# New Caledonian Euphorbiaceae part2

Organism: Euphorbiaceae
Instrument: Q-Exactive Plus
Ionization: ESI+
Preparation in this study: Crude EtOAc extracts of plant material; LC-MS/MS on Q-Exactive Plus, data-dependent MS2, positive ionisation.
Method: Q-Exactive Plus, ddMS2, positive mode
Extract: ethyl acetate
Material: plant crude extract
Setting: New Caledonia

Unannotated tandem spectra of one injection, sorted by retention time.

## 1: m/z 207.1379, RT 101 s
105.0702 | 49
107.0859 | 45
119.0858 | 76
123.0806 | 55
137.0961 | 94
147.1168 | 100
149.0961 | 41
161.1324 | 84
189.1272 | 48
207.1379 | 72

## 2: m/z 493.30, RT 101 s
379.2676 | 100
380.2707 | 16
493.2965 | 40

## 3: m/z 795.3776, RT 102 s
112.8992 | 3
368.2957 | 3
409.1831 | 100
410.1891 | 8
593.0912 | 3
641.0038 | 3
751.9655 | 3

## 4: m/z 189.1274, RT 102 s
69.0341 | 16
105.0702 | 26
119.0858 | 39
133.1012 | 20
147.0804 | 26
147.1167 | 34
156.0932 | 15
161.1325 | 32
171.1167 | 36
189.1273 | 100

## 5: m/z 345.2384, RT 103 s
96.0811 | 7
114.0916 | 100
115.0951 | 5
132.1019 | 16
227.1754 | 9
228.1593 | 56
229.1634 | 6
245.1859 | 16
327.2276 | 22
328.2310 | 4

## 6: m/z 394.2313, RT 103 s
348.2253 | 100
349.2259 | 15
366.2357 | 31
367.2191 | 42
368.2243 | 6
394.2307 | 17

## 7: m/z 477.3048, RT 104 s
405.2843 | 2
459.2937 | 92
460.2971 | 20
477.3040 | 100

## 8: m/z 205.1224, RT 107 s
93.0703 | 21
107.0858 | 30
121.0650 | 26
135.0805 | 25
135.1168 | 23
149.1324 | 15
159.1167 | 31
163.1117 | 23
177.1273 | 100
205.1222 | 88

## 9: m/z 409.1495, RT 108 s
111.0444 | 55
157.1012 | 81
161.0598 | 64
173.0962 | 68
185.0961 | 100
201.0912 | 64
211.0754 | 60
213.0908 | 58
225.0910 | 52
229.0858 | 69

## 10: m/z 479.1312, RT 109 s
89.0601 | 23
90.9617 | 12
196.1897 | 13
379.2668 | 29
421.2776 | 100

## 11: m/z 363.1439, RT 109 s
69.0340 | 9
71.0497 | 100
83.0496 | 12
95.0497 | 8
111.0443 | 36
147.0804 | 17
161.0597 | 11
175.0752 | 14
191.0699 | 10
211.1118 | 8

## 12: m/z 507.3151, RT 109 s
64.0377 | 2
266.1830 | 1
377.2047 | 2
378.2058 | 1
379.2677 | 23
380.2709 | 4
489.3032 | 1
490.2892 | 1
507.3151 | 100

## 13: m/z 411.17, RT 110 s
69.0340 | 83
95.0495 | 68
111.0442 | 100
135.0805 | 65
159.0805 | 93
161.0595 | 79
163.0754 | 76
173.0960 | 92
201.0909 | 89
229.0865 | 73

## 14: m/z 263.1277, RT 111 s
81.0704 | 44
109.0650 | 74
127.0754 | 40
131.0856 | 100
147.0804 | 45
159.0803 | 51
161.1322 | 30
189.1273 | 41
217.1219 | 31
263.1273 | 46

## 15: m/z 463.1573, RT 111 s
217.8702 | 2
220.0182 | 2
274.0511 | 2
387.1418 | 10
419.1659 | 20
427.7012 | 2
431.1311 | 3
463.1569 | 100

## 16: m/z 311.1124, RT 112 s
119.0857 | 15
147.0804 | 19
159.0804 | 26
175.0753 | 100
179.0705 | 15
189.0910 | 23
203.0702 | 55
231.0650 | 19
235.0965 | 20
245.0809 | 28

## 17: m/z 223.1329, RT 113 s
62.0191 | 28
83.0860 | 9
93.0703 | 12
107.0858 | 9
121.0649 | 23
159.1167 | 17
177.1273 | 100
178.1308 | 13
179.1065 | 10
205.1222 | 48

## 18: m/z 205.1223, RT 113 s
69.0341 | 12
93.0703 | 13
107.0858 | 18
121.0649 | 21
121.1012 | 12
135.1167 | 16
159.1168 | 23
163.1117 | 15
177.1273 | 100
205.1222 | 62

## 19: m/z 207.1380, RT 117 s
95.0859 | 100
107.0858 | 24
119.0857 | 33
121.1013 | 23
123.0806 | 98
147.1167 | 24
149.0961 | 82
161.1324 | 36
189.1273 | 38
207.1379 | 47

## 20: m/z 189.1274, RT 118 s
105.0702 | 14
119.0857 | 31
133.1012 | 13
147.0804 | 22
147.1167 | 21
161.1324 | 28
171.1166 | 20
174.1039 | 22
179.0702 | 16
189.1273 | 100

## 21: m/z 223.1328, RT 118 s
62.0192 | 29
83.0860 | 9
93.0703 | 11
107.0858 | 8
121.0649 | 21
159.1169 | 17
177.1273 | 100
178.1307 | 10
179.1065 | 8
205.1223 | 47

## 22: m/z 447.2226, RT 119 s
107.0857 | 22
133.1012 | 25
145.1010 | 54
149.0960 | 100
163.1124 | 51
173.0963 | 14
189.1274 | 25
199.1118 | 29
217.1222 | 39
235.1328 | 26

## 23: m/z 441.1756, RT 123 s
59.0498 | 90
69.0340 | 33
71.0497 | 100
89.0602 | 58
95.0495 | 26
111.0443 | 58
121.0648 | 32
149.0596 | 30
161.0595 | 30
211.1115 | 27

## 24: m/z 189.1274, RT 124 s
69.0341 | 20
105.0701 | 24
119.0857 | 40
133.1012 | 18
143.0855 | 16
147.0803 | 25
147.1167 | 41
161.1324 | 36
171.1167 | 37
189.1273 | 100

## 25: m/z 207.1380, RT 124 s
105.0702 | 32
107.0858 | 35
119.0857 | 61
121.1013 | 23
123.0806 | 27
133.1012 | 27
147.1167 | 100
161.1324 | 76
189.1273 | 45
207.1378 | 78

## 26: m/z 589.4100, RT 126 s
588.4093 | 100
589.4122 | 81

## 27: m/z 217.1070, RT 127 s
55.0550 | 9
83.0497 | 18
89.0602 | 9
101.0601 | 14
111.0444 | 66
155.0703 | 100
156.0737 | 8
157.0110 | 13
173.0809 | 43
217.1069 | 22

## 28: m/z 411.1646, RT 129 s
95.0497 | 39
97.0651 | 34
125.0596 | 47
137.0599 | 39
147.0804 | 100
185.0957 | 64
193.0858 | 62
203.1063 | 38
213.0909 | 61
231.1015 | 45

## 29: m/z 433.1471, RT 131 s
63.0303 | 3
65.9264 | 4
65.9296 | 7
98.9842 | 5
114.0914 | 21
249.0900 | 3
433.1449 | 100

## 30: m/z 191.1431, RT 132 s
69.0341 | 15
83.0496 | 14
107.0857 | 18
121.1013 | 12
131.0855 | 9
133.1012 | 10
135.0804 | 13
147.1167 | 6
173.1324 | 17
191.1429 | 100

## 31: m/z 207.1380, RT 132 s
55.0549 | 8
69.0341 | 22
121.0649 | 40
123.0805 | 11
133.0648 | 25
135.0805 | 7
163.1116 | 100
164.1149 | 10
184.9690 | 8
207.1378 | 13

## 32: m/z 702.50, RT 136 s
64.4413 | 2
702.4963 | 100

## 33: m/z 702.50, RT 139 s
66.0086 | 1
702.4961 | 100

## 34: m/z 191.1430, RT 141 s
61.0113 | 32
69.0341 | 30
81.0704 | 38
107.0858 | 71
109.1014 | 37
121.1013 | 35
133.1012 | 100
150.9510 | 31
173.1324 | 38
191.1428 | 94

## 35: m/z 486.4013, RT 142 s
114.0916 | 100
131.1179 | 3
153.0188 | 3
209.1652 | 4
227.1754 | 21
228.1587 | 15
244.2020 | 12
340.2596 | 10
341.2436 | 8
357.2851 | 8

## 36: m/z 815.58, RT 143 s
65.9220 | 1
815.5801 | 100

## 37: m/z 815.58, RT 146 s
64.0359 | 10
64.0396 | 3
124.8456 | 1
197.8245 | 1
211.9810 | 1
284.3044 | 1
328.7943 | 1
431.4982 | 1
506.7921 | 1
815.5803 | 100

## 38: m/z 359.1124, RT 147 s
83.0133 | 25
95.0496 | 17
97.0288 | 31
97.0652 | 18
109.0651 | 16
177.0546 | 20
189.0546 | 43
239.1064 | 16
267.1014 | 16
359.1124 | 100

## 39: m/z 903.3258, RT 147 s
64.0823 | 2
185.0422 | 4
355.1149 | 7
401.1600 | 4
445.1468 | 22
446.1508 | 4
463.1573 | 100
464.1609 | 16

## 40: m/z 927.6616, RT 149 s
64.6131 | 2
927.6617 | 100

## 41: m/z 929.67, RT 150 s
928.6656 | 100
929.6678 | 66

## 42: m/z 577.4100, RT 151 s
114.0914 | 1
577.4122 | 100

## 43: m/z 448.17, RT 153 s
63.9946 | 5
63.9984 | 11
114.0918 | 9
371.1474 | 11
372.1504 | 6
403.1728 | 40
404.1754 | 18
415.1341 | 7
416.1395 | 4
448.1653 | 100

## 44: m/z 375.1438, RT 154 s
95.0132 | 55
127.0391 | 94
157.0648 | 67
173.0598 | 76
189.0909 | 100
201.0544 | 61
223.1115 | 64
251.1064 | 72
269.1165 | 50
375.1432 | 54

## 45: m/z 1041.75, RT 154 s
1040.7455 | 83
1041.7482 | 100

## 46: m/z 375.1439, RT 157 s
157.0647 | 62
159.0804 | 29
173.0597 | 26
185.0597 | 16
189.0909 | 100
201.0544 | 17
213.0544 | 21
219.0647 | 19
241.0493 | 20
251.1064 | 16

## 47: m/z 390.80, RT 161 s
57.0706 | 3
96.0811 | 5
114.0915 | 100
115.0949 | 6
149.0232 | 23
209.1647 | 7
227.1751 | 5
228.1592 | 12
322.2483 | 4
341.2413 | 3

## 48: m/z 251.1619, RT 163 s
79.0215 | 3
89.0600 | 3
98.9847 | 5
107.0857 | 4
121.1009 | 8
131.0857 | 4
145.1010 | 4
149.0960 | 4
223.1106 | 3
251.1616 | 100

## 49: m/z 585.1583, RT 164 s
114.0919 | 2
153.0183 | 14
371.1462 | 22
383.1099 | 53
384.1131 | 7
397.1300 | 2
415.1362 | 100
416.1398 | 18
433.1454 | 15
585.1575 | 83

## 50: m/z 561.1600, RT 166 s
97.0652 | 11
137.0598 | 14
147.0806 | 25
152.0105 | 15
153.0183 | 100
185.0962 | 15
193.0858 | 13
213.0909 | 16
231.1018 | 11
251.1066 | 13

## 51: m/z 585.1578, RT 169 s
64.0071 | 100
100.0387 | 6
106.1374 | 6
114.0913 | 13
115.0945 | 8
180.0345 | 6
204.9341 | 6
383.1081 | 6
415.1366 | 20
585.1555 | 31

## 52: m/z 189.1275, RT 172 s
119.0856 | 21
133.1010 | 40
147.0806 | 7
147.1166 | 9
156.0930 | 6
161.1322 | 28
171.1165 | 10
174.1036 | 49
187.1115 | 10
189.1271 | 100

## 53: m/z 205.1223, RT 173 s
105.0700 | 27
117.0700 | 17
119.0856 | 18
133.0646 | 34
135.0802 | 19
145.1010 | 100
147.0804 | 18
173.0959 | 39
177.1273 | 18
205.1221 | 59

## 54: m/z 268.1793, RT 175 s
74.0966 | 100
75.0999 | 3
175.1217 | 12
195.0905 | 44
196.0942 | 5
268.1792 | 15

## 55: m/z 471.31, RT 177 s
95.0858 | 82
107.0857 | 81
109.1013 | 76
119.0856 | 80
121.1012 | 90
133.1011 | 100
135.1167 | 72
147.1166 | 79
159.1167 | 64
215.1791 | 60

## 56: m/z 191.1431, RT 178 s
107.0858 | 43
109.1014 | 53
121.1013 | 37
131.0856 | 30
133.1011 | 70
135.0804 | 35
147.1167 | 19
149.1324 | 24
173.1324 | 54
191.1429 | 100

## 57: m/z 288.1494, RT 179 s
94.0654 | 10
195.0915 | 100
196.0948 | 11
288.1490 | 64

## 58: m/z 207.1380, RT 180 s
55.0549 | 8
69.0340 | 24
121.0648 | 42
123.0805 | 12
133.0647 | 27
135.0804 | 7
163.1115 | 100
164.1150 | 10
184.9690 | 11
207.1376 | 12

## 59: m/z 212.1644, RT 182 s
67.0548 | 18
69.0705 | 41
81.0704 | 31
83.0860 | 59
88.0761 | 100
93.0701 | 34
107.0858 | 28
149.1324 | 59
166.1588 | 61
212.1646 | 19

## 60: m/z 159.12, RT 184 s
55.9350 | 81
88.9688 | 14
90.9480 | 18
107.9505 | 16
117.9595 | 16
128.9507 | 100
135.9452 | 51
146.9610 | 29
153.9556 | 16
159.1165 | 14

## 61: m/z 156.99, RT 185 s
74.9380 | 12
78.9975 | 16
92.9485 | 4
97.0079 | 27
106.9922 | 96
110.0715 | 4
115.9642 | 43
125.0025 | 100
126.9554 | 7
133.9745 | 7

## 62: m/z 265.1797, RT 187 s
95.0858 | 14
119.0856 | 16
121.1012 | 11
133.1011 | 34
145.1009 | 10
159.1166 | 10
201.1636 | 17
219.1740 | 10
247.1687 | 19
265.1793 | 100

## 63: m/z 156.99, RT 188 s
74.9381 | 13
78.9975 | 16
92.9485 | 4
97.0079 | 29
106.9922 | 100
110.0714 | 4
115.9642 | 44
125.0025 | 98
126.9554 | 6
133.9746 | 7

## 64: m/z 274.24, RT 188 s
61.0112 | 5
62.0190 | 5
79.0217 | 13
87.0444 | 100
105.9173 | 5
133.9479 | 6
151.9588 | 8
195.9483 | 8
215.1640 | 15
274.2376 | 8

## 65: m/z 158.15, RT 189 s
55.9351 | 65
78.9975 | 20
97.0079 | 27
106.9921 | 100
117.9596 | 16
125.0025 | 89
128.9507 | 88
135.9452 | 45
146.9611 | 22
158.1537 | 28

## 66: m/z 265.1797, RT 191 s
95.0858 | 11
119.0855 | 16
133.1010 | 29
145.1008 | 11
187.1475 | 9
201.1634 | 17
219.1738 | 10
229.1579 | 11
247.1687 | 19
265.1792 | 100

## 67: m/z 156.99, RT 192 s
53.9398 | 4
74.9380 | 13
78.9975 | 18
92.9484 | 4
97.0079 | 28
106.9922 | 98
115.9642 | 46
125.0025 | 100
126.9554 | 7
133.9745 | 7

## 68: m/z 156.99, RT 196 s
74.9380 | 13
78.9975 | 16
92.9484 | 4
97.0079 | 27
106.9921 | 96
110.0715 | 4
115.9641 | 45
125.0025 | 100
126.9554 | 6
133.9745 | 7

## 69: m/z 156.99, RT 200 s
74.9380 | 13
78.9975 | 17
92.9484 | 4
97.0079 | 28
106.9921 | 99
110.0714 | 4
115.9641 | 48
125.0025 | 100
126.9554 | 6
133.9745 | 8

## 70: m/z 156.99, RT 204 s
74.9380 | 14
78.9975 | 17
92.9484 | 5
97.0079 | 27
106.9921 | 100
110.0715 | 4
115.9642 | 47
125.0025 | 99
126.9554 | 6
133.9745 | 8

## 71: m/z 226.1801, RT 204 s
55.0549 | 29
69.0704 | 36
81.0703 | 72
83.0859 | 78
95.0858 | 64
97.1014 | 49
107.0857 | 44
121.1013 | 36
163.1478 | 57
180.1745 | 100

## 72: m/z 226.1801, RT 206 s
69.0704 | 39
81.0703 | 77
83.0859 | 92
95.0858 | 64
97.1015 | 59
107.0858 | 54
121.1013 | 47
163.1479 | 57
180.1745 | 100
181.1779 | 36

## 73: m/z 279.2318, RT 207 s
67.0548 | 64
69.0704 | 29
81.0703 | 100
93.0702 | 29
95.0859 | 95
107.0858 | 27
109.1014 | 53
121.1013 | 29
123.1169 | 24
149.0232 | 37

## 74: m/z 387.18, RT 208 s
55.9351 | 21
72.9377 | 17
90.9481 | 20
333.1512 | 19
349.1457 | 26
351.1615 | 100
352.1644 | 17
367.1562 | 63
369.1720 | 85
370.1758 | 17

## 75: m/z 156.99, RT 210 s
53.9398 | 4
74.9380 | 15
78.9975 | 17
92.9484 | 5
97.0079 | 27
106.9921 | 100
115.9642 | 51
125.0025 | 99
126.9554 | 6
133.9745 | 8

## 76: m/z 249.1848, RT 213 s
63.8997 | 25
67.0548 | 27
79.0547 | 31
81.0704 | 26
93.0702 | 54
95.0859 | 25
107.0857 | 41
121.1013 | 100
135.1168 | 32
249.1847 | 36

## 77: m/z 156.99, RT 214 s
53.9398 | 4
74.9380 | 15
78.9975 | 16
92.9484 | 5
97.0079 | 26
106.9921 | 100
115.9642 | 55
125.0025 | 97
126.9555 | 6
133.9745 | 8

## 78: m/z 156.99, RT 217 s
74.9380 | 15
78.9975 | 16
92.9484 | 4
97.0079 | 29
106.9921 | 98
110.0715 | 3
115.9642 | 53
125.0025 | 100
126.9554 | 6
133.9746 | 8

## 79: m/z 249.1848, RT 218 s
95.0859 | 28
107.0859 | 21
119.0856 | 35
121.1011 | 26
133.1012 | 23
135.1168 | 24
147.1169 | 27
189.1635 | 100
208.9433 | 17
226.9542 | 18

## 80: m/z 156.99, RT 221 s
74.9380 | 16
78.9975 | 17
92.9484 | 5
97.0079 | 28
106.9921 | 100
110.0714 | 3
115.9642 | 53
125.0025 | 98
126.9554 | 5
133.9745 | 9

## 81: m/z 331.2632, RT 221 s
81.0703 | 62
93.0701 | 42
95.0859 | 100
107.0859 | 53
109.1014 | 73
121.1014 | 88
133.1015 | 50
135.1168 | 84
191.1792 | 58
285.8523 | 54

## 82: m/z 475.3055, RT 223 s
109.1012 | 9
133.1014 | 26
135.1166 | 17
179.1068 | 26
189.1639 | 29
207.1017 | 24
207.1742 | 100
383.2936 | 19
429.2982 | 24
457.2941 | 19

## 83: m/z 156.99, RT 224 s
74.9380 | 18
78.9975 | 17
92.9484 | 5
97.0079 | 27
106.9922 | 99
110.0714 | 4
115.9642 | 58
125.0026 | 100
126.9555 | 5
133.9745 | 9

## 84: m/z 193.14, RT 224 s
72.0449 | 4
100.0760 | 8
119.0493 | 100
120.0526 | 16
193.1417 | 12

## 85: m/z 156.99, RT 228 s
74.9380 | 16
78.9975 | 17
92.9484 | 5
97.0079 | 28
106.9922 | 100
110.0714 | 4
115.9642 | 59
125.0025 | 98
126.9555 | 5
133.9745 | 10

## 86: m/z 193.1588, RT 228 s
93.0701 | 25
105.0700 | 28
107.0857 | 60
111.0805 | 21
119.0492 | 26
119.0856 | 28
133.1011 | 40
135.1167 | 100
175.1480 | 65
193.1583 | 76

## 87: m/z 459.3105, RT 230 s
81.0703 | 54
95.0859 | 100
109.1017 | 40
121.1013 | 34
123.1171 | 33
135.1166 | 53
137.1323 | 45
145.1016 | 36
147.1167 | 32
191.1793 | 52

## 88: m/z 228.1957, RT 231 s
55.0549 | 21
67.0548 | 41
69.0704 | 25
81.0704 | 41
83.0860 | 38
95.0858 | 100
97.1014 | 23
109.1013 | 63
133.1012 | 17
175.1480 | 20

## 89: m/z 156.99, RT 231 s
74.9380 | 17
78.9975 | 17
92.9485 | 5
97.0079 | 27
106.9922 | 99
110.0714 | 3
115.9642 | 57
125.0025 | 100
126.9554 | 5
133.9746 | 10

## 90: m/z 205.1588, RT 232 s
71.0496 | 18
95.0860 | 19
105.0700 | 26
113.9639 | 14
131.0856 | 15
145.1012 | 27
147.1168 | 37
149.0960 | 17
187.1481 | 45
205.1585 | 100

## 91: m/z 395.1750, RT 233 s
57.0705 | 3
65.0399 | 2
65.0436 | 3
96.0809 | 4
98.0967 | 100
99.1000 | 3
182.1535 | 15
311.1168 | 49
312.1189 | 8

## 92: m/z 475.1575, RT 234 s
81.0703 | 2
95.0858 | 3
107.0860 | 2
109.1014 | 2
121.1014 | 2
123.1169 | 2
135.1172 | 2
253.1601 | 2
412.0289 | 2
475.1572 | 100

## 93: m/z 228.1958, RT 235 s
55.0549 | 19
67.0548 | 30
69.0705 | 20
81.0704 | 41
83.0860 | 42
95.0859 | 100
97.1015 | 21
109.1014 | 58
133.1012 | 13
175.1480 | 21

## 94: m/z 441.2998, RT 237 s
81.0703 | 58
95.0859 | 100
107.0858 | 75
109.1014 | 88
121.1012 | 79
133.1012 | 59
135.1169 | 68
147.1168 | 74
161.1326 | 55
203.1790 | 57

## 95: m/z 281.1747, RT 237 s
65.0295 | 45
119.0856 | 62
121.1008 | 57
133.1012 | 100
161.0957 | 93
161.1321 | 52
175.1124 | 59
219.1738 | 46
234.9516 | 61
245.1539 | 42

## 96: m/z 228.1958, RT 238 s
55.0550 | 19
67.0548 | 30
69.0705 | 22
81.0705 | 38
83.0859 | 38
95.0859 | 100
97.1016 | 21
109.1015 | 47
119.0856 | 13
175.1482 | 16

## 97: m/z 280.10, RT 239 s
64.0669 | 6
64.0707 | 3
81.0703 | 3
149.0232 | 21
150.0265 | 3
201.0460 | 29
202.0495 | 7
219.0567 | 81
220.0598 | 16
280.0963 | 100

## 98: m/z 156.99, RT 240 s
74.9380 | 18
78.9975 | 16
92.9485 | 6
97.0079 | 28
102.0916 | 6
106.9922 | 94
115.9642 | 68
125.0025 | 100
126.9555 | 5
133.9746 | 11

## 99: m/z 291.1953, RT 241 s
79.0547 | 48
81.0703 | 83
95.0858 | 43
107.0857 | 50
109.0651 | 52
119.0857 | 75
131.0856 | 43
135.0804 | 100
145.1010 | 64
147.0804 | 83

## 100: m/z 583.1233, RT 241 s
65.9304 | 2
135.0440 | 5
365.0663 | 2
401.1010 | 2
407.0766 | 10
433.0554 | 19
522.0945 | 5
541.1102 | 2
568.0974 | 4
583.1231 | 100
